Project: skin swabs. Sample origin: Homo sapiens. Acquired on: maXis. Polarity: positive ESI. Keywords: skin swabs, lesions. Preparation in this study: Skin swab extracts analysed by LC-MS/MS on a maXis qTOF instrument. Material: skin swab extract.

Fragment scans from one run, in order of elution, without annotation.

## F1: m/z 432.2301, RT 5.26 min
#	m/z	RelativeIntensity
1	119.086	93
2	120.088	20
3	135.077	24
4	147.067	12
5	228.116	24
6	281.135	24
7	369.279	12
8	415.212	100
9	415.289	18
10	416.214	24

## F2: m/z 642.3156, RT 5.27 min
#	m/z	RelativeIntensity
1	177.112	4
2	437.194	13
3	510.958	4
4	560.411	100
5	561.419	23
6	562.422	7
7	637.276	3
8	640.374	8
9	640.443	5

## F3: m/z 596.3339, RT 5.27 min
#	m/z	RelativeIntensity
1	107.084	5
2	175.100	10
3	221.113	5
4	296.178	5
5	318.230	5
6	516.385	100
7	517.395	35
8	593.390	11
9	594.388	11
10	596.339	20

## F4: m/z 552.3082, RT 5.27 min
#	m/z	RelativeIntensity
1	89.059	13
2	262.158	11
3	314.722	10
4	472.363	100
5	473.372	33
6	511.333	16
7	512.248	11
8	526.980	12
9	549.361	24
10	550.622	12

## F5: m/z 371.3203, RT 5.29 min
#	m/z	RelativeIntensity
1	127.113	13
2	153.087	13
3	167.108	37
4	259.222	13
5	268.265	100
6	269.265	23
7	335.229	33
8	336.242	13
9	369.220	16
10	371.326	25

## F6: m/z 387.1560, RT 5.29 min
#	m/z	RelativeIntensity
1	132.090	24
2	136.921	37
3	188.155	19
4	207.173	19
5	252.999	20
6	274.251	20
7	306.107	20
8	323.119	80
9	341.131	100
10	364.162	30

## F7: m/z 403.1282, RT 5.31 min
#	m/z	RelativeIntensity
1	89.063	28
2	133.087	28
3	193.918	61
4	211.930	100
5	240.123	29
6	282.165	27
7	323.256	29
8	339.093	29
9	340.209	30
10	362.118	65

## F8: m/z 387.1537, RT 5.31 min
#	m/z	RelativeIntensity
1	136.923	51
2	237.121	25
3	305.104	64
4	306.109	26
5	323.117	41
6	341.132	100
7	342.119	25
8	346.110	25
9	364.152	69
10	371.306	32

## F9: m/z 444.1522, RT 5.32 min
#	m/z	RelativeIntensity
1	113.965	53
2	241.123	47
3	259.143	33
4	357.102	28
5	362.114	58
6	364.120	39
7	380.122	100
8	403.137	90
9	405.140	40
10	442.314	40

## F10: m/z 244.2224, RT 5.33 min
#	m/z	RelativeIntensity
1	85.028	2
2	133.061	2
3	185.127	1
4	201.123	1
5	208.179	1
6	226.206	2
7	227.198	11
8	228.208	1
9	244.226	100

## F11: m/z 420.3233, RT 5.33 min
#	m/z	RelativeIntensity
1	89.067	10
2	133.088	10
3	177.115	18
4	270.239	100
5	314.269	61
6	319.280	11
7	358.290	55
8	402.319	68
9	403.328	10
10	420.328	33

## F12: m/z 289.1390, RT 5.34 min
#	m/z	RelativeIntensity
1	120.961	24
2	127.111	25
3	163.105	19
4	187.182	20
5	213.199	19
6	226.216	100
7	227.211	37
8	229.214	18
9	241.203	18
10	245.300	18

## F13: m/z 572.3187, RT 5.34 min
#	m/z	RelativeIntensity
1	109.062	9
2	120.956	11
3	239.145	9
4	241.217	9
5	244.231	9
6	289.143	100
7	290.147	35
8	330.169	24
9	331.158	10
10	447.345	9

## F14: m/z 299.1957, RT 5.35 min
#	m/z	RelativeIntensity
1	133.102	12
2	154.075	8
3	155.085	9
4	159.119	13
5	173.133	9
6	197.133	13
7	211.150	40
8	253.195	100
9	254.205	16
10	257.248	9

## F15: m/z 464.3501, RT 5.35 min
#	m/z	RelativeIntensity
1	270.240	68
2	271.248	19
3	282.194	18
4	314.266	100
5	315.265	35
6	358.294	67
7	359.297	18
8	402.322	70
9	446.348	54
10	464.354	57

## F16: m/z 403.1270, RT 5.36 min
#	m/z	RelativeIntensity
1	113.960	30
2	193.920	69
3	211.928	100
4	234.943	51
5	241.125	45
6	254.220	27
7	259.136	43
8	339.093	45
9	380.124	46
10	398.125	32

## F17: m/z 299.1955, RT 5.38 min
#	m/z	RelativeIntensity
1	88.082	18
2	109.100	20
3	142.072	24
4	147.121	27
5	159.112	19
6	211.150	44
7	212.149	20
8	223.191	23
9	253.195	73
10	299.195	100

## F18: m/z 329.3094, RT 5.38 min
#	m/z	RelativeIntensity
1	120.958	9
2	175.142	7
3	213.170	8
4	221.003	7
5	226.213	13
6	261.152	7
7	268.262	42
8	269.267	18
9	327.074	7
10	329.311	100

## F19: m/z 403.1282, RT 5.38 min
#	m/z	RelativeIntensity
1	113.961	61
2	170.026	26
3	207.086	28
4	211.930	47
5	241.124	56
6	362.111	35
7	375.117	29
8	380.119	100
9	381.127	34
10	403.133	58

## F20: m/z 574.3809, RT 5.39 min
#	m/z	RelativeIntensity
1	103.079	22
2	117.096	21
3	129.094	25
4	218.150	22
5	261.128	28
6	289.148	92
7	290.151	21
8	311.127	100
9	352.150	23
10	373.214	22

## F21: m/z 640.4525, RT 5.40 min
#	m/z	RelativeIntensity
1	358.289	18
2	359.303	15
3	402.318	57
4	446.346	100
5	447.349	35
6	459.291	11
7	490.371	91
8	491.374	18
9	515.322	11
10	534.410	16

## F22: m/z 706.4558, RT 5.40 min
#	m/z	RelativeIntensity
1	147.106	55
2	220.126	52
3	226.204	52
4	261.130	70
5	269.184	66
6	305.147	100
7	310.179	54
8	311.132	80
9	424.307	60
10	447.357	64

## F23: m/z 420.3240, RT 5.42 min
#	m/z	RelativeIntensity
1	124.080	3
2	226.215	100
3	227.221	23
4	238.165	4

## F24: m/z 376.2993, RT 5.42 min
#	m/z	RelativeIntensity
1	194.131	9
2	205.157	10
3	207.994	9
4	218.069	13
5	226.215	100
6	227.219	19
7	313.208	9
8	331.265	10
9	334.207	11
10	376.305	45

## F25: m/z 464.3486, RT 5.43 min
#	m/z	RelativeIntensity
1	157.118	5
2	226.216	100
3	227.219	22
4	227.256	5
5	270.238	5
6	290.091	3
7	413.300	3
8	420.342	4
9	437.234	4
10	448.322	3

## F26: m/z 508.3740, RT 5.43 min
#	m/z	RelativeIntensity
1	109.074	5
2	178.165	5
3	226.217	100
4	227.218	12
5	251.054	5
6	287.128	5
7	303.118	4
8	366.750	5
9	464.352	14
10	465.354	5

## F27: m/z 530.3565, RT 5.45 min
#	m/z	RelativeIntensity
1	145.095	85
2	177.112	76
3	200.057	82
4	227.202	85
5	255.087	76
6	317.239	94
7	341.201	80
8	452.779	80
9	508.284	79
10	510.397	100

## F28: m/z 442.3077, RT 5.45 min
#	m/z	RelativeIntensity
1	113.966	52
2	133.093	20
3	163.076	22
4	191.925	19
5	193.920	27
6	259.133	40
7	323.311	20
8	380.120	51
9	403.146	38
10	442.309	100

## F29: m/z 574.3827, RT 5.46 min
#	m/z	RelativeIntensity
1	89.064	40
2	117.034	30
3	213.115	35
4	281.193	32
5	289.140	86
6	311.120	32
7	413.185	31
8	535.298	37
9	572.433	38
10	574.387	100

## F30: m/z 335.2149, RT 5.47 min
#	m/z	RelativeIntensity
1	163.110	21
2	243.211	21
3	253.193	14
4	255.206	14
5	271.200	36
6	273.223	41
7	280.226	18
8	295.065	15
9	317.214	32
10	335.220	100

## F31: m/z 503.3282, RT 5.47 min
#	m/z	RelativeIntensity
1	187.150	25
2	201.164	21
3	319.240	16
4	393.307	30
5	394.318	16
6	411.324	45
7	439.323	17
8	457.331	100
9	458.338	37
10	485.326	26

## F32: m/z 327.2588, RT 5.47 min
#	m/z	RelativeIntensity
1	128.072	3
2	226.217	94
3	227.214	9
4	299.270	4
5	327.263	100

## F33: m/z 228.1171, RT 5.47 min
#	m/z	RelativeIntensity
1	148.094	12
2	186.958	5
3	209.188	6
4	211.215	10
5	226.069	3
6	228.120	100

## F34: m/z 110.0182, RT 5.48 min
#	m/z	RelativeIntensity
1	89.502	6
2	98.510	100
3	99.156	3
4	110.018	18

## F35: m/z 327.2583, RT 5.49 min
#	m/z	RelativeIntensity
1	105.068	3
2	128.077	3
3	226.216	88
4	227.220	18
5	228.217	5
6	285.282	3
7	299.268	8
8	327.263	100

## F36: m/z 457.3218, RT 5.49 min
#	m/z	RelativeIntensity
1	163.152	36
2	187.148	77
3	201.162	39
4	203.106	34
5	223.168	56
6	235.170	42
7	247.168	46
8	275.197	36
9	393.313	62
10	411.334	100

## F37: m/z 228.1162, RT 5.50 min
#	m/z	RelativeIntensity
1	143.085	55
2	143.108	52
3	148.053	23
4	186.979	100

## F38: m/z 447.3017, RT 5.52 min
#	m/z	RelativeIntensity
1	161.134	71
2	172.962	57
3	177.110	50
4	195.139	46
5	233.152	100
6	319.231	50
7	411.294	85
8	412.294	51
9	429.284	76
10	447.308	67

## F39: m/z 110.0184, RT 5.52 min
#	m/z	RelativeIntensity
1	77.997	4
2	89.505	35
3	90.508	23
4	98.513	100
5	110.020	53

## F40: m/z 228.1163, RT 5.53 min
#	m/z	RelativeIntensity
1	83.091	12
2	97.990	16
3	149.126	5
4	155.974	15
5	181.060	8
6	181.084	15
7	181.947	13
8	186.958	28
9	211.112	18
10	228.119	100

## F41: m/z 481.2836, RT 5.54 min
#	m/z	RelativeIntensity
1	162.129	88
2	179.143	96
3	226.110	71
4	268.103	75
5	278.692	81
6	306.284	100
7	406.165	71
8	439.206	100
9	440.111	74
10	479.348	74

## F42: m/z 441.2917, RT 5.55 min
#	m/z	RelativeIntensity
1	107.966	63
2	137.059	65
3	147.120	53
4	179.145	64
5	189.168	49
6	216.111	44
7	355.152	100
8	364.005	45
9	417.038	63
10	437.261	56

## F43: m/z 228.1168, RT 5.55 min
#	m/z	RelativeIntensity
1	141.961	9
2	177.039	11
3	186.958	12
4	204.963	6
5	224.051	7
6	228.120	100

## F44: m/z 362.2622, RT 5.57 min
#	m/z	RelativeIntensity
1	238.984	27
2	253.194	28
3	299.198	84
4	303.234	100
5	317.209	45
6	321.247	31
7	324.234	25
8	341.716	26
9	344.261	34
10	362.263	78

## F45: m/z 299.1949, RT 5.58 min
#	m/z	RelativeIntensity
1	159.111	5
2	197.134	10
3	211.146	12
4	212.152	6
5	221.138	5
6	253.195	80
7	254.193	18
8	255.201	6
9	282.191	5
10	299.199	100

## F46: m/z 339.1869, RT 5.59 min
#	m/z	RelativeIntensity
1	97.065	33
2	145.087	29
3	201.162	32
4	221.148	30
5	253.083	34
6	273.226	34
7	303.229	70
8	321.184	100
9	322.180	51
10	337.233	49

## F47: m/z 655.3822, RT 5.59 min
#	m/z	RelativeIntensity
1	288.122	27
2	321.180	100
3	322.176	49
4	336.217	56
5	337.236	28
6	339.192	94
7	340.202	71
8	341.182	28
9	640.473	52
10	653.405	29

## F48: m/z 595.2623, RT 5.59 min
#	m/z	RelativeIntensity
1	103.077	18
2	177.116	11
3	191.046	10
4	193.040	11
5	227.135	13
6	233.079	17
7	272.077	10
8	357.209	10
9	593.693	11
10	595.264	100

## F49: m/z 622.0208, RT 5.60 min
#	m/z	RelativeIntensity
1	133.093	4
2	278.188	4
3	289.953	5
4	413.988	7
5	477.990	4
6	540.001	7
7	618.418	17
8	619.419	49
9	620.421	14
10	622.026	100

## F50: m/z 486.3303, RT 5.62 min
#	m/z	RelativeIntensity
1	133.087	79
2	229.120	70
3	229.152	69
4	327.181	74
5	349.187	100
6	357.230	67
7	365.144	64
8	453.981	70
9	469.334	75
10	484.400	85

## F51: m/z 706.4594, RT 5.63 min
#	m/z	RelativeIntensity
1	235.149	1
2	321.190	1
3	349.188	1
4	369.163	1
5	448.144	1
6	472.358	1
7	596.314	1
8	686.525	2
9	702.922	1
10	706.469	100

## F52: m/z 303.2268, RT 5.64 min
#	m/z	RelativeIntensity
1	109.101	100
2	143.084	59
3	147.118	54
4	173.133	58
5	175.146	73
6	219.145	51
7	241.157	55
8	255.208	73
9	282.157	62
10	286.196	57

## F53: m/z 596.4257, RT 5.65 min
#	m/z	RelativeIntensity
1	117.092	36
2	161.123	37
3	263.147	36
4	296.700	49
5	314.263	45
6	358.301	66
7	402.319	100
8	446.340	69
9	558.944	34
10	563.364	34

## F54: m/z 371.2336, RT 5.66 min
#	m/z	RelativeIntensity
1	107.074	53
2	247.135	62
3	249.821	54
4	274.274	54
5	277.088	52
6	297.693	100
7	311.183	64
8	312.036	69
9	315.179	76
10	369.264	50

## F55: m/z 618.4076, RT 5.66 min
#	m/z	RelativeIntensity
1	103.037	72
2	143.107	76
3	175.097	83
4	229.122	80
5	266.991	86
6	289.934	76
7	301.206	80
8	326.200	83
9	476.009	94
10	540.003	100

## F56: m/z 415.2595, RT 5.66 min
#	m/z	RelativeIntensity
1	182.065	100
2	228.114	78
3	230.043	72
4	234.946	68
5	260.066	87
6	321.121	59
7	340.318	96
8	355.204	68
9	397.306	73
10	399.253	84

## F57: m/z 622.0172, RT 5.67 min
#	m/z	RelativeIntensity
1	210.121	24
2	373.968	37
3	393.971	44
4	415.261	28
5	453.102	25
6	478.005	29
7	558.009	44
8	618.438	44
9	619.414	100
10	620.429	29

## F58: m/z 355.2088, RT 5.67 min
#	m/z	RelativeIntensity
1	89.062	54
2	215.191	72
3	243.210	59
4	257.221	59
5	273.204	54
6	301.214	88
7	336.157	80
8	337.234	63
9	337.329	63
10	339.266	100

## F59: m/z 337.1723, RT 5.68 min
#	m/z	RelativeIntensity
1	135.082	2
2	173.132	3
3	221.100	2
4	253.194	3
5	257.155	2
6	301.212	4
7	317.206	5
8	319.223	3
9	335.212	2
10	337.175	100

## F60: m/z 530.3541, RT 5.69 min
#	m/z	RelativeIntensity
1	101.060	24
2	129.085	12
3	340.323	13
4	413.368	15
5	453.333	21
6	510.299	14
7	526.821	13
8	527.315	14
9	528.408	13
10	530.362	100

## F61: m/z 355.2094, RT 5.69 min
#	m/z	RelativeIntensity
1	187.108	60
2	213.129	22
3	239.088	26
4	251.207	15
5	261.225	13
6	265.165	13
7	273.154	14
8	315.195	100
9	316.200	25
10	352.684	14

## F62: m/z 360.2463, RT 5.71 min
#	m/z	RelativeIntensity
1	191.153	53
2	261.150	54
3	299.203	60
4	307.251	67
5	315.195	62
6	317.209	93
7	318.305	100
8	319.224	76
9	358.184	60
10	360.241	66

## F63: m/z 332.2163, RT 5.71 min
#	m/z	RelativeIntensity
1	145.089	6
2	151.063	5
3	187.113	37
4	200.111	6
5	201.131	7
6	227.145	8
7	231.125	6
8	243.215	5
9	315.195	100
10	316.201	21

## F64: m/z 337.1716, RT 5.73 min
#	m/z	RelativeIntensity
1	149.093	18
2	161.131	14
3	215.180	13
4	289.217	33
5	290.212	14
6	293.174	16
7	301.205	17
8	318.216	19
9	335.223	14
10	337.174	100

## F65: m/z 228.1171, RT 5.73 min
#	m/z	RelativeIntensity
1	109.098	10
2	127.954	9
3	146.975	9
4	163.978	11
5	178.035	9
6	187.165	6
7	187.996	6
8	190.121	5
9	228.118	100

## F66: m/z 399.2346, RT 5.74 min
#	m/z	RelativeIntensity
1	85.104	16
2	111.079	18
3	117.095	14
4	151.100	33
5	151.164	17
6	177.979	16
7	183.208	16
8	319.286	100
9	320.287	41
10	377.189	23

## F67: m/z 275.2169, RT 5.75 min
#	m/z	RelativeIntensity
1	85.104	8
2	117.090	9
3	148.053	8
4	183.174	100
5	184.179	13
6	201.187	25
7	219.214	13
8	257.159	7
9	257.209	98
10	258.217	15

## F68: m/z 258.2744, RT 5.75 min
#	m/z	RelativeIntensity
1	130.971	2
2	162.946	4
3	187.148	6
4	190.070	4
5	197.094	4
6	212.233	4
7	256.295	11
8	258.278	100

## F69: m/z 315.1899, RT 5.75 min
#	m/z	RelativeIntensity
1	150.067	26
2	187.113	100
3	188.115	59
4	196.074	28
5	229.150	24
6	295.245	24
7	296.230	25
8	297.192	25
9	299.195	37
10	315.192	71

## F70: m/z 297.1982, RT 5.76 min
#	m/z	RelativeIntensity
1	84.088	13
2	135.117	16
3	152.150	16
4	211.145	12
5	253.196	14
6	257.247	14
7	281.186	19
8	281.242	16
9	289.185	13
10	297.198	100

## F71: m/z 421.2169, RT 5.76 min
#	m/z	RelativeIntensity
1	137.141	10
2	145.099	8
3	157.078	9
4	191.097	8
5	224.109	10
6	299.162	15
7	317.172	9
8	341.267	100
9	342.275	17
10	356.204	13

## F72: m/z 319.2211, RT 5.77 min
#	m/z	RelativeIntensity
1	193.128	3
2	230.200	2
3	255.211	13
4	271.204	4
5	273.221	44
6	274.221	6
7	299.204	2
8	301.216	12
9	317.213	7
10	319.226	100

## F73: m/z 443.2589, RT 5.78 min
#	m/z	RelativeIntensity
1	121.044	26
2	230.204	25
3	349.300	45
4	356.149	33
5	363.314	100
6	364.313	83
7	365.316	30
8	381.174	29
9	404.186	31
10	423.325	26

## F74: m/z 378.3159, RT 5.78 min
#	m/z	RelativeIntensity
1	127.152	25
2	145.123	100
3	232.203	23
4	273.224	30
5	317.208	34
6	319.228	29
7	339.201	54
8	359.190	23
9	361.310	26
10	362.299	31

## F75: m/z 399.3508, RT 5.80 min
#	m/z	RelativeIntensity
1	95.090	4
2	136.922	4
3	296.294	100
4	297.296	12
5	319.284	5
6	339.196	4
7	357.202	6
8	379.308	6
9	399.356	11

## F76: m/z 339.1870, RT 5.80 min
#	m/z	RelativeIntensity
1	127.070	100
2	160.125	54
3	215.159	59
4	231.140	68
5	263.201	63
6	273.214	60
7	283.056	60
8	295.088	93
9	296.212	80
10	321.243	77

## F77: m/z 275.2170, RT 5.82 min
#	m/z	RelativeIntensity
1	75.046	5
2	95.087	29
3	109.100	10
4	183.175	83
5	184.176	6
6	201.187	12
7	257.177	6
8	257.212	100
9	258.212	24
10	275.215	5

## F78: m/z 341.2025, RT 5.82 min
#	m/z	RelativeIntensity
1	97.101	66
2	237.145	62
3	275.813	68
4	297.221	75
5	310.135	64
6	323.204	100
7	324.196	46
8	325.091	75
9	339.186	97
10	339.269	46

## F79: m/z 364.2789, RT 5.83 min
#	m/z	RelativeIntensity
1	95.080	11
2	213.113	8
3	215.212	9
4	274.233	11
5	302.211	7
6	319.224	100
7	320.237	20
8	322.158	7
9	331.137	10
10	344.686	7

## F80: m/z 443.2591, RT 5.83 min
#	m/z	RelativeIntensity
1	89.064	16
2	109.103	11
3	113.135	14
4	133.081	12
5	135.119	12
6	195.121	36
7	197.130	16
8	304.184	14
9	363.175	13
10	363.311	100

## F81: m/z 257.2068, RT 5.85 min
#	m/z	RelativeIntensity
1	133.105	80
2	146.127	68
3	170.117	40
4	173.143	84
5	183.174	100
6	187.168	47
7	201.181	43
8	202.119	58
9	242.210	42
10	243.215	32

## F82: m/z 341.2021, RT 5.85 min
#	m/z	RelativeIntensity
1	98.103	82
2	99.085	75
3	149.023	52
4	177.157	76
5	227.055	66
6	239.082	42
7	322.195	100
8	323.196	66
9	328.967	41
10	339.249	79

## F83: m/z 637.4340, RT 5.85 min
#	m/z	RelativeIntensity
1	103.077	3
2	133.086	4
3	273.220	6
4	301.217	6
5	319.227	100
6	320.231	17
7	360.226	3
8	635.382	9
9	635.434	21

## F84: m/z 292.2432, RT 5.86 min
#	m/z	RelativeIntensity
1	183.170	39
2	213.085	11
3	214.079	15
4	245.147	12
5	257.209	100
6	258.223	18
7	275.220	82

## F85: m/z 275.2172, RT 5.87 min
#	m/z	RelativeIntensity
1	75.041	20
2	109.104	15
3	135.115	14
4	183.172	55
5	184.179	28
6	201.183	35
7	219.171	16
8	257.171	14
9	257.209	100
10	258.214	15

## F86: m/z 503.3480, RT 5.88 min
#	m/z	RelativeIntensity
1	187.148	28
2	201.161	10
3	309.250	8
4	395.296	8
5	409.304	22
6	410.318	10
7	437.298	10
8	438.308	8
9	501.318	43
10	503.355	100

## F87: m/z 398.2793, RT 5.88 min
#	m/z	RelativeIntensity
1	85.101	52
2	133.971	43
3	288.077	63
4	296.289	62
5	319.285	87
6	322.341	43
7	379.312	74
8	380.310	100
9	380.686	52
10	396.287	58

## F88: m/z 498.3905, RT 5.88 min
#	m/z	RelativeIntensity
1	131.107	46
2	133.085	48
3	187.145	71
4	235.164	60
5	409.307	100
6	413.306	83
7	419.308	65
8	455.316	55
9	481.374	85
10	482.369	62

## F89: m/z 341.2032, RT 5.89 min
#	m/z	RelativeIntensity
1	113.965	37
2	116.965	39
3	131.931	43
4	174.137	39
5	204.187	44
6	248.181	30
7	279.096	34
8	323.199	100
9	324.204	65
10	339.196	41

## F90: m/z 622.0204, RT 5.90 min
#	m/z	RelativeIntensity
1	233.154	7
2	455.991	7
3	460.266	6
4	471.322	6
5	496.405	8
6	540.010	8
7	618.423	7
8	619.310	100
9	619.422	13
10	620.317	30

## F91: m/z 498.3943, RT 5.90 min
#	m/z	RelativeIntensity
1	111.078	98
2	187.149	79
3	228.131	70
4	229.223	81
5	248.109	77
6	276.157	73
7	396.126	67
8	417.239	100
9	428.339	87
10	437.339	72

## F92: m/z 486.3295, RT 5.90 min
#	m/z	RelativeIntensity
1	133.088	47
2	177.112	38
3	228.123	18
4	243.151	17
5	407.170	14
6	407.333	100
7	408.341	22
8	409.335	20
9	428.331	20
10	484.329	20

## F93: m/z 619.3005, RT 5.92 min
#	m/z	RelativeIntensity
1	89.060	51
2	312.947	36
3	319.129	31
4	319.224	40
5	331.954	37
6	499.362	100
7	539.405	60
8	601.330	38
9	616.403	33
10	617.391	64

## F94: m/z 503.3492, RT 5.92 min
#	m/z	RelativeIntensity
1	133.082	12
2	147.097	10
3	167.106	12
4	229.154	10
5	305.149	13
6	343.195	20
7	407.339	28
8	486.329	13
9	495.248	10
10	503.352	100

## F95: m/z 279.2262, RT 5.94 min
#	m/z	RelativeIntensity
1	81.074	29
2	93.072	31
3	95.086	86
4	97.066	30
5	109.101	100
6	121.101	46
7	123.117	78
8	135.114	32
9	181.121	41
10	223.169	84

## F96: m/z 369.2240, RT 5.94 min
#	m/z	RelativeIntensity
1	85.105	100
2	100.122	54
3	107.072	45
4	113.135	41
5	127.144	88
6	157.103	40
7	289.278	39
8	289.299	53
9	327.201	76
10	336.038	41

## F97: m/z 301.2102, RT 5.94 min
#	m/z	RelativeIntensity
1	81.070	41
2	149.133	57
3	169.097	49
4	174.139	38
5	181.988	46
6	212.231	40
7	240.231	100
8	255.211	53
9	283.204	37
10	299.202	61

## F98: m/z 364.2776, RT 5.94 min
#	m/z	RelativeIntensity
1	133.105	5
2	159.116	5
3	165.129	9
4	177.107	7
5	194.997	5
6	231.207	5
7	255.211	6
8	273.220	10
9	319.228	100
10	320.232	25

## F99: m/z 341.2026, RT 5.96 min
#	m/z	RelativeIntensity
1	98.982	42
2	124.023	27
3	143.008	100
4	145.018	41
5	145.125	26
6	253.190	25
7	284.200	30
8	296.282	31
9	310.140	30
10	339.199	31

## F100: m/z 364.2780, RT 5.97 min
#	m/z	RelativeIntensity
1	103.037	8
2	215.152	5
3	217.119	5
4	240.244	7
5	273.212	5
6	274.276	5
7	319.223	100
8	320.235	15
9	321.193	6
10	356.219	7
